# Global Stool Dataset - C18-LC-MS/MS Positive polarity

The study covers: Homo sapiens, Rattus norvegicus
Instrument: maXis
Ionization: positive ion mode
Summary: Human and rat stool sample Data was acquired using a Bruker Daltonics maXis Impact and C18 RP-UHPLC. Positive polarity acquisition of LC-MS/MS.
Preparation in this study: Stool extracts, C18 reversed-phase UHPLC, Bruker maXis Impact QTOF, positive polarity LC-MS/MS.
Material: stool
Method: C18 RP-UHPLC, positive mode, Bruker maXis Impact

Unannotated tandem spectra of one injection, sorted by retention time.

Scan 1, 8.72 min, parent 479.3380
165.0917 100
184.0787 54
145.0977 39
161.1315 39
169.1014 37
179.0688 37
151.0786 36
205.1210 35
247.1716 34
150.1375 31
166.0904 30
477.3208 29
425.3109 28
193.1212 28
147.0762 25
107.0846 25
171.1148 25
443.3170 24
163.1521 24
344.2256 23
213.1613 23
159.1156 22
191.1093 22
173.1327 22
317.2045 22
397.3066 21
249.1748 20
292.1714 20
306.2770 20
479.3323 20
109.1012 19
461.3727 19
121.0680 19
461.3386 18
182.1335 18
305.1881 18

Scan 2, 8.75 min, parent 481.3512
165.0911 100
166.0943 40
315.2281 32
145.1019 29
135.1129 29
151.0744 26
117.0716 26
131.0836 26
255.1734 24
199.1044 24
311.2586 24
227.1807 23
187.1501 22
316.2339 22
225.1644 21
307.2896 21
159.1156 21
149.1329 20
153.0911 20
173.1322 20
337.2700 20
146.0754 19
148.1149 19
405.1737 19
201.1278 18
168.1621 17
479.2903 17
91.0542 17
121.1069 17
185.1322 17
239.1449 17
110.1005 17
175.1444 17
341.2377 17
400.2867 17
164.1504 16

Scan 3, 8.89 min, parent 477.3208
165.0909 100
169.1028 42
175.1477 30
477.3258 26
133.1041 25
306.2830 23
145.1011 23
343.2277 23
135.1191 22
158.1043 22
149.0978 22
186.1333 21
161.1296 20
159.1157 20
173.1291 20
107.0881 19
349.2445 19
157.1001 17
167.0695 17
229.1949 16
291.1628 16
347.2967 16
239.1788 16
193.1174 16
301.2067 16
475.3098 16
337.2760 15
312.2755 14
211.9884 14
285.1820 14
315.2271 14
401.8229 13
288.2161 13
195.0985 13
221.0935 13
240.2016 13

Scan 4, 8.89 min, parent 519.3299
519.3341 100
184.0744 89
119.0864 64
133.0988 57
517.3412 54
131.0822 53
237.1504 51
516.3759 51
263.1621 50
201.1294 47
295.1448 46
203.1779 45
190.1357 42
159.1157 42
225.1315 40
193.1220 39
155.0845 39
259.1342 39
203.1351 37
135.1185 37
223.1682 34
105.0660 34
145.0991 33
130.0798 33
163.1452 33
298.1781 33
129.0752 33
297.1708 33
369.2386 32
305.1820 32
155.0079 30
503.3332 30
262.1894 30
393.2466 29
155.1119 29
195.0097 29

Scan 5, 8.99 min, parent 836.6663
836.6642 100
582.8608 21
180.1030 13
301.1594 13
493.3173 12
147.1223 12
79.9208 11
341.3735 10
257.1594 10
256.1353 10
361.2428 10
833.4948 10
514.1614 9
584.8338 9
671.3333 9
247.2552 9
554.7307 9
225.1495 9
164.9223 9
166.0878 9
364.2845 9
551.3243 9
147.0403 9
336.1528 9
336.1892 9
553.3598 9
363.2495 8
547.4513 8
562.7606 8
661.3431 8
299.1282 8
438.2471 8
522.7563 8
734.0852 8
499.1952 8
113.0610 8

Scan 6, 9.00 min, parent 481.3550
165.0908 100
147.1193 20
325.2116 19
198.1279 18
97.1035 17
109.1037 17
166.0875 15
201.1614 15
177.1314 14
284.2094 13
478.3703 13
161.1329 13
265.2090 12
238.8667 12
184.0781 11
223.1683 11
329.6970 11
173.1346 11
263.1971 11
170.0283 11
317.3059 10
402.1660 10
248.0372 10
121.0646 10
185.0746 10
121.1031 10
184.1167 10
227.1422 10
140.0678 10
145.1068 9
213.1448 9
353.2433 9
126.0892 9
210.9797 9
324.1992 9
391.1291 9

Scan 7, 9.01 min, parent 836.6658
836.6672 100
135.1175 15
582.8457 13
303.1672 9
467.2620 8
202.1325 8
257.1649 8
255.1530 7
243.1599 7
299.1404 7
418.2199 7
583.8453 7
363.2147 7
477.0926 7
790.8169 7
155.0756 7
655.3447 7
709.7749 7
358.0174 7
724.7481 7
796.7364 6
180.1082 6
444.2486 6
285.1144 6
161.1355 6
347.2229 6
351.2757 6
196.1188 6
543.3518 6
554.8052 6
136.0804 6
287.1540 6
388.6952 6
524.2614 6
289.1586 6
528.2955 6

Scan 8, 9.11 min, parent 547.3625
547.3661 100
545.3483 31
237.2228 30
255.2381 18
219.2132 17
135.1140 17
277.1706 17
265.1504 15
121.1017 15
161.1328 14
177.1643 14
185.1508 13
289.1432 13
185.0111 11
119.0945 11
153.0897 11
179.1010 11
329.2110 11
263.1560 10
256.2349 10
107.9686 10
165.0956 10
530.4550 10
493.7200 10
139.1100 10
293.1383 10
409.2558 10
324.1579 9
354.1497 9
137.1312 9
258.1652 9
313.2886 9
432.3489 9
448.7321 9
118.0434 9
153.1281 9

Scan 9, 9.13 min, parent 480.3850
480.3864 100
165.0914 74
308.2948 23
166.0911 20
145.1005 12
219.1466 11
133.1047 11
171.1199 11
135.1165 10
203.1404 10
397.2856 10
205.1228 10
354.2821 10
382.2726 10
315.2727 10
396.2946 10
317.2417 10
329.2331 10
121.1011 9
325.2477 9
95.0881 9
139.1014 9
131.0826 9
107.0846 9
151.0764 9
478.3302 8
219.1175 8
341.2298 8
294.0868 8
315.2127 8
340.3051 8
169.1066 7
383.2734 7
342.2487 7
61.8950 7
88.1191 7

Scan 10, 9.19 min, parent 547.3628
547.3609 100
545.3456 56
217.1213 27
125.0621 26
263.1609 20
197.1305 19
323.1711 19
159.1131 18
269.2321 18
259.2044 17
129.0999 17
173.0951 17
199.1517 17
545.4045 17
109.1045 17
291.1490 17
147.0859 16
281.1695 16
531.3658 16
142.0068 16
329.0580 16
512.3799 16
116.0735 15
269.1353 15
279.1703 15
185.1288 15
255.1433 15
391.3841 15
236.1124 15
328.0563 15
360.6547 15
368.2060 15
385.3476 15
118.0845 15
505.1589 14
245.1252 14

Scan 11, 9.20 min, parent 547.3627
547.3613 100
545.3500 57
184.0732 42
263.1631 35
261.1368 30
255.2311 30
121.1049 26
324.9749 24
185.0119 24
121.0646 22
289.1573 22
255.1496 20
241.1885 19
95.0848 19
195.1163 19
545.2936 18
191.1434 18
253.1519 18
311.1852 18
111.1227 18
233.1925 18
97.1035 17
126.0209 17
531.4382 17
283.1999 17
398.9950 17
321.1628 16
249.1905 16
266.0822 16
239.1553 16
109.1004 16
191.0990 16
324.1942 16
189.1694 15
434.1953 15
161.1315 15

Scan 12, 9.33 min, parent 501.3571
501.3571 100
499.3716 10
264.2719 4
175.1446 3
179.0672 3
187.1480 3
91.0541 3
399.2609 3
289.1879 3
248.0859 3
277.2437 3
239.1768 3
415.3107 3
263.1653 3
499.2987 3
363.2682 3
402.2214 3
427.2601 3
470.3673 3
458.2780 2
413.2834 2
194.0587 2
440.3174 2
231.0997 2
272.1407 2
429.3376 2
273.2271 2
169.0886 2
180.0815 2
241.0248 2
397.1623 2
334.2783 2
135.0829 2
149.1265 2
209.1127 2
324.2764 2

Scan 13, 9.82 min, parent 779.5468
355.2629 100
487.3466 26
777.4996 20
337.2550 19
247.1862 17
356.2704 17
285.1835 16
317.1993 16
483.3158 15
283.2867 15
287.1944 14
413.4004 14
262.1088 14
355.3294 14
183.7760 13
347.1006 12
681.2315 12
180.1001 12
235.1696 12
259.2096 12
246.1544 12
330.2419 12
296.1974 12
487.2404 12
121.0995 11
205.1021 11
261.1764 11
319.2454 11
540.2517 11
767.3373 11
779.5543 11
159.1207 11
195.1373 11
458.3061 11
529.6866 11
241.1605 11

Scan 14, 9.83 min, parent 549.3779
261.1470 100
549.3745 70
547.3639 53
289.1802 42
327.2075 40
166.0847 35
291.1879 29
297.1701 28
171.1188 27
355.2707 26
219.1352 25
128.0609 24
324.1914 23
133.0998 23
311.2227 22
451.2160 21
445.2423 21
532.3858 20
135.1119 19
173.1658 19
187.1217 19
301.0648 18
262.1459 18
295.1595 17
183.1190 17
283.1935 17
111.0828 16
251.1693 16
149.1398 16
277.2602 16
309.2155 16
165.1274 16
326.2057 16
57.9019 15
78.8951 15
201.1642 15

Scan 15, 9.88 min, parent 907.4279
889.4203 100
613.3064 81
890.4273 74
601.2692 64
602.2728 60
325.1534 55
907.4255 54
313.1516 52
752.3306 52
871.4136 43
615.3071 37
715.3193 35
271.1446 30
476.1731 28
828.4086 26
891.4109 24
716.3300 24
464.1882 22
619.2869 21
753.3576 20
305.1502 20
753.3262 19
584.2634 18
587.2894 18
614.3110 18
827.4210 18
872.4049 17
314.1498 17
505.2438 17
287.1370 16
588.2862 16
599.2868 15
701.3340 15
464.2493 14
647.2840 14
289.1467 14

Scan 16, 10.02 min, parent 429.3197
151.0733 100
191.1065 61
429.3168 45
273.2221 24
121.0984 21
255.2118 21
173.1325 19
324.3317 19
271.2039 15
165.0947 15
109.0975 15
152.0771 14
161.1331 13
213.1622 13
283.2415 13
415.3208 12
238.0929 12
95.0945 12
235.1545 12
325.3290 12
139.9639 12
403.2308 12
309.1827 11
363.7345 11
155.0822 11
164.0783 11
283.2032 11
169.0112 11
256.2179 11
366.3074 11
97.1035 11
219.1413 11
243.2209 11
226.1437 11
265.1007 11
277.1545 11

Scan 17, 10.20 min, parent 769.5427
397.2728 100
395.2570 35
398.2764 25
396.2597 10
399.2772 4
393.2408 3
431.2447 3
357.2804 3
449.2616 2
337.1903 2
339.2750 2
397.2174 2
392.3223 2
373.2669 2
280.2272 2
355.2688 2
398.0148 1
399.2343 1
132.0917 1
317.0968 1
413.2454 1
375.2941 1
467.3179 1
285.1852 1
397.7579 1
393.1914 1
766.4019 1
175.1554 1
238.1769 1
263.1268 1
261.1810 1
151.1517 1
163.1477 1
187.1517 1
305.7252 1
345.2774 1

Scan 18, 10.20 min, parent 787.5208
787.5228 100
449.2578 58
431.2503 49
413.2349 41
432.2491 38
785.5020 25
355.2654 24
450.2680 21
397.2669 19
414.2394 17
398.2787 15
319.2313 12
109.1050 12
447.2047 12
301.1489 11
600.9066 11
432.3454 11
599.9178 11
372.3026 11
165.1239 10
169.0757 10
354.1989 10
414.7556 10
427.2520 10
281.2430 10
235.1240 10
245.1111 10
783.4055 10
161.1254 10
245.1342 10
337.2614 10
570.4015 10
307.1971 9
358.2281 9
451.2612 9
189.0928 9

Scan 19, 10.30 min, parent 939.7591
639.4906 100
357.2327 31
640.4935 30
339.2224 15
375.2430 13
641.4938 9
358.2357 6
340.2252 4
376.2460 3
643.4802 3
321.2117 2

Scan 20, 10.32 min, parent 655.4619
355.1939 100
337.1843 78
356.1977 23
338.1864 17
353.1989 15
339.1837 8
335.1745 8
357.1971 7
354.1945 6
655.4609 5
336.1854 5
355.2693 5
373.2035 4
185.0104 3
299.1179 3
271.0851 3
272.0937 3
174.9898 3
357.2431 2
374.1980 2
371.2143 2
215.0499 2
199.0272 2
371.1867 2
375.2049 2
340.1732 2
177.0369 2
352.2855 2
353.2694 2
229.0695 2
252.0856 2
189.0012 2
285.1014 2
103.0382 2
253.0901 2
126.0185 2

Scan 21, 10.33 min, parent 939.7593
639.4886 100
640.4926 56
357.2327 53
339.2222 23
375.2403 23
641.4933 16
358.2347 8
340.2227 7
376.2471 5
321.2124 3
638.4758 3
637.4623 3
301.1579 2
636.3526 2
357.2884 2
642.4991 2
337.2054 2
638.3317 2
505.3532 2
303.1748 2
341.2166 2
637.4052 1
618.3041 1
643.7120 1
327.8045 1
357.4270 1
359.2398 1
376.1709 1
637.6392 1
257.1763 1
366.8152 1
503.3456 1
467.3167 1
247.1674 1
342.2171 1
637.5164 1

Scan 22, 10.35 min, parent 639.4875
357.2311 100
339.2209 95
375.2428 38
358.2336 30
639.4877 26
321.2117 23
340.2255 21
376.2460 14
322.2180 12
337.2242 11
341.2220 8
103.0379 7
361.2191 7
337.1840 7
340.1943 6
313.2752 6
299.1570 5
636.3703 5
263.2437 5
203.0490 5
140.0767 5
227.1940 5
323.2603 5
637.4113 5
211.1411 5
277.1179 5
465.2059 5
627.2825 5
130.0639 5
175.1560 4
201.1670 4
254.8418 4
439.2875 4
200.1843 4
357.3055 4
132.1007 4

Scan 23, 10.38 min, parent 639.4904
357.2318 100
339.2229 92
358.2342 37
375.2413 33
639.4921 27
321.2092 27
340.2271 25
376.2484 17
148.0078 10
368.1527 9
356.2057 8
323.8219 7
109.1036 7
323.2541 7
355.1951 7
336.1282 6
337.1815 6
322.2119 6
231.0939 6
378.2479 6
319.2278 5
457.7973 5
467.2103 5
236.0972 5
374.2325 5
621.4863 5
623.3807 5
198.9600 5
103.0391 5
255.2133 5
567.1492 5
358.7135 5
624.1850 5
46.0403 5
319.1921 5
377.2471 5

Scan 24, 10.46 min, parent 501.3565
501.3572 100
463.1713 6
499.3459 5
279.1545 5
499.3683 4
481.1890 4
147.1174 3
395.2753 3
447.2467 3
254.1532 3
424.6674 3
447.3385 3
249.1497 3
275.8620 3
467.4081 3
448.2553 3
155.0896 3
111.0808 3
235.1270 3
263.1945 3
187.1544 3
281.1897 3
427.1881 3
491.3076 2
173.1292 2
299.2466 2
137.1375 2
181.1474 2
205.1050 2
287.2315 2
421.1886 2
464.3619 2
132.1040 2
302.1385 2
385.2386 2
309.2141 2

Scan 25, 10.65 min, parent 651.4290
371.1878 100
353.1764 33
372.1905 29
351.1626 11
651.4310 10
373.1913 8
374.1891 8
355.1828 7
354.1791 7
350.2695 7
321.2416 6
369.1930 6
389.2022 6
322.2472 5
375.1793 4
370.1951 4
352.1756 4
271.0804 4
391.2057 3
299.1110 3
284.0956 3
304.2605 3
185.0107 3
215.0599 3
229.0773 3
648.4415 3
351.2646 3
357.1993 3
265.1189 2
649.4474 2
392.2204 2
297.0992 2
350.1595 2
335.1703 2
74.0732 2
256.1014 2

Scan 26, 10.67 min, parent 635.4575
355.2165 100
373.2240 48
321.2408 44
635.4559 36
337.2058 31
356.2162 20
335.1259 15
374.2391 13
322.2404 12
339.2508 11
338.2132 10
335.2528 8
633.3217 7
355.2776 7
341.2036 7
372.3938 6
339.2091 6
174.1293 6
104.1083 6
598.3691 6
185.1362 6
371.0984 6
145.1012 5
371.2439 5
313.1992 5
310.1261 5
328.2258 5
412.2768 5
143.0873 5
175.0407 5
336.2235 5
347.1073 5
486.3053 5
192.0918 5
598.5394 5
205.1302 5

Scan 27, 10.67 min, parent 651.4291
371.1887 100
353.1783 43
321.2388 33
372.1909 28
350.2682 21
373.1888 21
352.1690 18
322.2427 14
651.4318 13
354.1798 12
351.2700 10
304.2630 10
351.1613 9
215.0584 9
369.1912 8
189.0077 7
355.2170 7
451.2616 7
353.2240 7
343.2203 7
649.4609 6
373.2245 6
355.1783 6
374.1869 5
355.2516 5
265.1097 5
273.0721 5
282.1609 5
389.1997 5
190.0941 5
284.0994 5
288.1682 5
320.8948 5
306.2842 4
145.1227 4
353.2719 4

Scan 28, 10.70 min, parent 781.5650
485.3615 100
355.2629 61
486.3608 41
481.3305 22
487.3281 21
356.2697 20
321.2334 19
486.3157 19
481.3548 16
353.2510 16
484.3668 16
428.2831 14
373.2764 13
484.3033 12
483.3693 10
709.5278 10
483.3047 10
166.0880 10
407.3839 10
779.4589 10
308.2356 9
743.5023 9
477.2915 9
162.8683 9
305.1236 9
235.1266 9
337.2523 9
382.2630 8
120.0821 8
284.1334 8
746.5430 8
211.1582 8
249.1178 8
241.1972 8
323.8572 8
131.0517 8

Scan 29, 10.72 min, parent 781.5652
485.3586 100
355.2629 77
486.3657 40
353.2525 33
483.3819 28
487.3626 24
337.2659 21
481.3569 19
373.2822 19
356.2670 18
482.3990 18
480.3123 17
321.2460 16
371.2573 14
354.2577 14
487.3214 14
491.7166 14
483.3088 13
490.8090 13
159.1255 13
302.1449 13
653.4876 12
271.1704 11
485.4447 11
241.2065 11
388.3266 11
736.4172 11
743.5127 11
102.0639 10
323.2744 10
295.3014 10
642.8956 10
409.4768 10
485.2565 10
245.1680 10
558.2509 10

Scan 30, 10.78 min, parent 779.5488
355.2624 100
371.2697 63
357.2762 42
356.2682 40
353.2451 37
490.3031 27
251.1709 24
325.2539 23
571.5884 23
215.1758 22
337.2526 18
376.2727 17
471.3425 17
162.0829 17
187.1428 16
299.2773 16
284.2174 16
293.1876 16
195.1511 15
149.0208 15
181.0590 15
370.6931 15
683.3184 15
413.0857 15
484.3879 15
155.0424 14
162.1234 14
261.2565 14
300.2650 14
451.2707 14
483.2337 14
252.1927 14
107.0844 14
330.1514 14
177.0930 13
506.1735 13

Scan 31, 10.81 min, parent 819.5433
819.5412 100
356.2625 22
355.2630 16
373.2975 8
460.2159 8
371.2375 7
429.2683 7
472.3435 7
638.2276 6
556.6323 6
381.1877 6
728.6333 6
151.1296 6
471.3461 6
151.0788 6
183.1055 6
533.8761 6
80.1162 6
201.1698 6
445.2485 6
431.3495 5
521.2977 5
207.0996 5
801.5386 5
249.2216 5
256.1381 5
433.1266 5
639.6345 5
666.6537 5
771.7594 5
289.1412 5
374.3456 5
145.0990 5
274.1872 5
229.1636 5
184.0807 5

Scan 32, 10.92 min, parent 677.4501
677.4490 100
253.1531 15
277.1276 15
140.0729 15
448.1891 15
327.2322 13
139.0786 13
341.2039 13
226.1673 12
263.1555 12
623.9062 12
147.0376 12
365.2139 12
185.0905 11
98.9790 11
349.2424 11
473.2487 11
248.1087 11
200.9301 10
213.9229 10
205.1247 10
528.3969 10
674.5444 10
289.1602 10
620.3217 10
285.2202 10
358.2126 10
667.9216 10
675.4653 10
176.1525 9
367.1043 9
387.1589 9
401.2767 9
305.0891 9
369.2001 9
456.1226 9

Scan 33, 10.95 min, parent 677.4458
677.4495 100
321.2409 96
140.0703 27
301.1535 26
377.2644 25
378.2864 19
322.2444 18
353.1743 17
380.2917 14
402.4046 13
148.0084 13
347.2241 13
102.0660 13
125.0710 13
417.3421 13
117.0865 12
378.3599 12
135.0828 12
377.3109 12
161.1379 12
281.1728 12
293.1264 12
334.2199 12
335.1584 12
343.2487 12
493.3289 12
123.1224 11
175.1173 11
213.1184 11
524.7344 11
566.7656 11
397.2892 11
341.2059 11
595.2914 11
421.4127 11
465.3601 11

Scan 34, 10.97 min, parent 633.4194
575.4082 100
631.4613 97
335.1438 88
335.1704 70
335.2530 62
327.2366 61
333.1543 60
287.2416 59
301.1525 59
592.2887 59
317.1532 59
126.0168 58
394.2248 58
119.8602 57
446.6970 55
597.2333 54
613.4479 54
199.1564 53
475.4398 53
181.1100 52
485.9295 52
599.3142 52
337.2340 51
337.3234 51
349.2854 51
351.1602 51
414.3023 51
167.0092 50
343.2318 50
349.1740 50
311.2167 50
630.4503 50
277.1397 48
415.2253 48
552.9013 48
354.2101 47

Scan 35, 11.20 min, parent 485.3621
485.3597 100
482.3669 10
107.0833 9
483.3144 8
149.0573 7
177.1598 7
411.7008 7
133.1035 6
137.0910 6
163.0393 6
166.1011 6
170.0775 6
153.0962 6
207.0254 6
448.0803 6
291.2408 5
314.2679 5
82.9847 5
123.1181 5
163.1569 5
166.0804 5
333.2325 5
365.2105 5
376.2057 5
357.2881 5
105.0731 5
155.0104 5
405.2369 5
123.0872 5
170.1708 5
475.7130 5
483.3648 5
161.0951 5
189.1694 5
213.1302 5
248.1748 5

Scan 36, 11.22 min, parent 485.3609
485.3593 100
165.1263 20
299.2223 16
119.0861 15
321.2764 13
215.1808 13
317.1815 12
121.1060 11
341.2629 11
196.0296 11
50.0741 11
189.1612 11
319.2381 11
161.1368 11
148.0663 11
167.1041 11
101.0604 10
111.0430 10
151.1198 10
176.1024 10
360.2509 10
107.8717 10
192.0755 10
223.1682 10
213.1620 10
225.9791 10
178.1660 10
247.2003 10
189.9793 10
203.0320 10
483.3793 9
237.1890 9
469.0767 9
203.1764 9
205.1020 9
231.2023 9

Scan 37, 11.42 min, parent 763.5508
355.2632 100
356.2649 29
213.1592 14
357.2809 11
337.2524 10
313.2137 10
432.3514 9
133.1057 9
147.1179 9
211.1464 7
319.2459 7
241.1986 6
157.1044 6
539.3199 6
429.3658 6
332.1117 6
123.1113 6
746.5484 6
207.7837 6
287.0964 6
333.2102 6
532.2649 6
371.2611 6
472.3410 5
255.2110 5
586.3574 5
373.2775 5
676.8954 5
228.1929 5
376.3247 5
219.2616 5
107.0515 5
163.0764 5
185.2230 5
245.1473 5
422.7111 5

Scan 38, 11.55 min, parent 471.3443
140.0677 100
471.3444 29
313.2794 21
331.1740 19
164.9831 17
238.0955 16
143.0184 15
145.0150 15
256.0787 15
188.0716 14
193.0546 14
312.2585 14
219.2115 14
266.0590 14
289.1623 14
325.0782 14
187.1486 14
229.2025 14
335.1287 14
150.1389 13
141.0593 13
189.0378 13
220.0422 13
340.2240 13
393.2498 13
223.1721 13
121.9956 13
253.1625 13
264.2819 13
377.2622 13
144.9480 12
276.7206 12
435.2426 12
128.9576 12
142.0692 12
170.9727 12

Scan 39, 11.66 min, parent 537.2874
537.2877 100
509.2914 25
510.2922 17
523.2705 10
522.2625 8
535.3309 8
437.2643 7
511.2990 7
422.2482 6
465.3053 5
449.2390 5
508.2458 5
450.2514 5
535.4045 4
465.2569 4
312.2235 4
239.1703 4
315.8941 4
419.2200 4
335.2125 4
449.3218 4
463.2453 4
534.3712 3
300.9749 3
277.2211 3
464.2587 3
308.1834 3
439.1581 3
158.1541 3
495.2638 3
121.0687 3
478.1422 3
258.1810 3
195.1483 3
436.2628 3
105.0681 3

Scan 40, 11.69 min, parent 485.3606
485.3624 100
321.2755 39
483.3776 19
322.2836 17
229.0581 14
151.0995 14
349.2093 14
290.1593 14
127.1177 13
209.1613 13
422.2778 13
482.3616 13
245.1525 12
351.2546 12
440.2625 12
409.1752 12
165.0904 12
184.0750 12
269.9153 11
313.2709 11
339.2437 11
109.0995 11
151.0733 11
209.1879 11
247.1515 11
143.0850 11
266.2090 11
290.2405 11
363.1664 11
405.9689 11
183.1134 11
301.2093 11
105.0739 11
282.2802 11
298.2120 11
186.0595 10
